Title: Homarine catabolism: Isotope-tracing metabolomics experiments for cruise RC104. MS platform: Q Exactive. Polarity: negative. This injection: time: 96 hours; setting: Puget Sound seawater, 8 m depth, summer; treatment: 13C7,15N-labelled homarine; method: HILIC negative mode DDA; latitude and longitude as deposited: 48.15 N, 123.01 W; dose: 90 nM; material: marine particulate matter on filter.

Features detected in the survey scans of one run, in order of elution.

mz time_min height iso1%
110.0428 12.53 2.1e4 -
164.0819 12.53 2.0e4 -
355.0015 12.53 1.9e4 -
341.9989 12.53 1.8e4 -
397.0141 12.53 1.6e4 -
150.0298 12.53 1.4e4 -
120.0555 12.54 1.0e5 -
148.0505 12.54 8.1e4 -
131.0351 12.54 8.0e4 -
134.0347 12.54 7.7e4 -
130.0398 12.54 7.6e4 -
163.0616 12.54 7.0e4 -
118.0398 12.54 6.6e4 -
133.0508 12.54 6.6e4 -
121.0507 12.54 6.6e4 -
110.0347 12.54 6.4e4 -
107.0238 12.54 5.7e4 -
150.0662 12.54 5.7e4 -
157.0509 12.54 5.6e4 -
124.0504 12.54 5.6e4 -
159.0666 12.54 4.9e4 -
162.0662 12.54 4.8e4 -
177.0773 12.54 4.5e4 -
186.0776 12.54 3.9e4 -
189.0773 12.54 3.2e4 -
146.0712 12.54 3.0e4 -
172.0618 12.54 2.3e4 -
152.0455 12.54 2.2e4 -
190.0725 12.54 2.2e4 -
140.0454 12.54 2.1e4 -
198.0779 12.54 2.1e4 -
119.0602 12.54 1.8e4 -
174.0663 12.54 1.6e4 -
122.9840 12.54 1.5e4 -
339.0361 12.54 1.5e4 -
98.0347 12.54 1.4e4 -
135.0664 12.54 1.4e4 -
244.0587 12.56 5.9e4 -
212.0182 12.56 3.6e4 -
133.0395 12.56 2.0e4 -
116.0191 12.56 1.8e4 -
159.0288 12.56 1.7e4 -
284.2673 12.56 1.6e4 -
92.9742 12.56 1.3e4 -
61.1149 12.59 9.4e4 -
174.0874 12.59 2.5e4 -
87.0438 12.61 4.5e4 -
61.0168 12.64 9.7e4 -
161.0444 12.64 4.5e4 -
233.0512 12.64 3.0e4 -
87.0187 12.64 1.4e4 -
211.2788 12.66 5.1e4 -
212.8742 12.66 5.1e4 -
302.0239 12.66 2.5e4 -
681.2091 12.68 4.4e4 -
116.9583 12.68 1.4e4 -
136.8619 12.70 2.3e4 -
340.1007 12.70 1.6e4 -
666.2176 12.72 1.8e4 -
61.0256 12.72 1.7e4 -
212.1230 12.72 1.6e4 -
96.9836 12.72 1.5e4 -
133.0324 12.73 3.9e4 -
205.9599 12.73 1.9e4 -
300.9236 12.73 1.8e4 -
245.9778 12.73 1.7e4 -
61.1150 12.76 5.4e4 -
61.0362 12.76 3.2e4 -
129.0181 12.78 5.7e4 -
230.0001 12.78 2.7e4 -
157.9968 12.78 1.7e4 -
287.9910 12.78 1.6e4 -
109.0758 12.78 1.5e4 -
95.9604 12.78 1.5e4 -
184.0620 12.78 1.4e4 -
175.0616 12.80 4.2e4 -
134.0460 12.80 3.4e4 -
172.0619 12.80 2.5e4 -
107.0367 12.80 1.7e4 -
123.0187 12.80 1.7e4 -
843.2610 12.80 1.7e4 -
127.0500 12.80 1.6e4 -
183.0667 12.80 1.5e4 -
78.9577 12.83 5.2e4 -
96.9761 12.83 4.4e4 -
212.0253 12.83 1.5e4 -
61.0008 12.87 1.0e5 -
665.2143 12.87 6.8e4 -
187.9868 12.89 2.9e4 -
173.0101 12.89 2.0e4 -
61.0188 12.91 3.3e4 -
300.0487 12.91 2.8e4 -
827.2669 12.91 1.9e4 -
92.9660 12.91 1.3e4 -
256.2360 12.93 2.1e4 -
154.0111 12.93 2.0e4 -
61.0266 12.93 1.5e4 -
238.9481 12.93 1.5e4 -
606.0737 12.95 3.6e4 -
323.0283 12.95 3.3e4 -
